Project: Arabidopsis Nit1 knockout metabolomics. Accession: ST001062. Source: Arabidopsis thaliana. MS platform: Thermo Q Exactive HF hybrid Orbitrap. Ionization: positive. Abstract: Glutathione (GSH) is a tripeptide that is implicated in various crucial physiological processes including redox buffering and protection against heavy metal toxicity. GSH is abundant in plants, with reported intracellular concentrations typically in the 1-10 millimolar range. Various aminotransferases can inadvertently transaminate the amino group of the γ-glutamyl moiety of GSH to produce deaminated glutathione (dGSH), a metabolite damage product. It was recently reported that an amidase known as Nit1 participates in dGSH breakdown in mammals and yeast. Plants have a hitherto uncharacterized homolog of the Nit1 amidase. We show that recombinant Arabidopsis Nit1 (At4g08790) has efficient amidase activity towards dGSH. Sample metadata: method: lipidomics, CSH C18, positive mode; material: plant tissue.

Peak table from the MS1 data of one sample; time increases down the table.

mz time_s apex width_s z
208.1724 496 3.5e5 3 -
194.1215 497 5.3e5 11 -
768.7240 497 4.8e5 5 -
853.6333 497 3.1e5 3 1
682.6227 497 4.7e5 2 -
214.1468 497 3.3e5 11 -
214.0743 498 6.6e5 47 -
214.1091 498 3.9e5 9 -
268.2189 498 1.3e6 5 2
231.2109 498 4.5e5 5 -
425.3784 498 1.7e6 5 1
698.6452 498 1.3e6 3 -
407.3678 498 9.8e5 5 1
663.6087 498 9.7e5 4 1
177.1641 498 9.7e5 6 -
391.3362 498 9.2e5 6 -
203.1797 498 7.6e5 6 1
134.3618 498 4.7e5 6 -
134.3585 499 7.5e5 6 -
445.3826 499 4.3e5 6 1
325.2895 499 4.0e5 6 1
553.4414 500 2.5e6 6 1
444.3757 500 6.2e5 4 -
595.4892 500 5.7e5 3 1
413.3210 500 5.7e5 6 -
134.1069 500 5.5e5 7 -
457.3836 500 5.5e5 3 -
392.3398 500 3.7e5 5 -
134.1101 500 3.6e5 7 -
304.2095 500 3.0e5 7 -
766.6517 500 8.3e5 4 -
149.1327 500 4.1e5 3 -
327.3052 500 3.3e5 3 -
858.7208 501 3.1e6 3 1
698.6616 501 2.5e6 4 1
749.6241 501 1.5e6 4 1
341.3210 501 5.5e5 4 -
179.1696 501 5.2e5 3 -
395.3678 501 3.2e5 3 -
850.6189 501 7.8e5 3 1
179.1645 501 7.3e5 4 -
179.4154 501 3.9e5 4 -
477.4466 501 3.9e5 3 -
191.1797 501 3.7e5 3 -
771.6060 501 3.7e5 4 1
217.1953 501 3.2e5 4 -
863.6749 501 1.4e6 5 1
737.6010 501 6.9e5 3 1
767.6542 501 5.0e5 5 1
131.1626 502 2.1e6 22 -
676.6040 502 1.5e6 4 1
532.4404 502 4.0e5 6 -
698.5885 503 1.2e6 4 1
889.6901 503 3.3e5 4 -
867.5358 503 3.8e5 3 2
409.3835 505 1.6e6 4 1
981.3725 505 7.3e5 3 -
214.0709 505 3.8e5 12 -
745.5739 505 3.4e5 3 -
214.1124 505 3.2e5 6 -
1032.2913 505 2.0e6 3 1
1031.2903 505 1.7e6 3 -
1008.2911 505 1.6e6 3 1
245.3154 505 1.4e6 3 2
245.0655 505 1.4e6 3 -
245.5651 505 1.2e6 3 2
1007.2906 505 1.1e6 4 -
981.3999 505 8.7e5 3 -
245.0736 505 8.6e5 3 -
245.3236 505 8.2e5 3 2
245.5732 505 7.5e5 3 -
966.2560 505 7.0e5 3 1
965.2555 505 5.9e5 3 -
492.4053 505 4.0e5 2 -
276.1992 505 4.0e5 4 -
1050.3564 505 3.9e5 4 -
1051.3593 506 4.6e5 3 1
198.1770 506 3.1e5 4 -
714.6564 507 6.6e5 4 1
129.1024 507 5.2e5 98 -
170.0967 507 3.2e5 20 -
212.0747 507 4.3e5 82 -
214.9545 507 3.3e5 6 -
941.6527 508 3.8e6 4 1
869.6645 508 1.3e6 4 1
658.6142 508 4.4e5 4 1
697.6917 509 5.9e5 3 -
718.6696 509 5.3e5 4 1
696.6878 510 7.7e5 3 -
818.6151 511 2.5e6 4 -
796.6335 511 1.9e6 4 1
815.6668 511 5.1e5 3 -
839.6678 511 4.1e5 5 -
795.6300 512 3.2e6 4 -
814.6634 512 2.1e6 4 -
911.6535 512 8.6e5 4 1
819.6185 512 7.6e5 4 -
918.7522 512 5.2e5 3 1
917.7357 512 4.9e5 5 -
197.0810 512 4.4e5 4 -
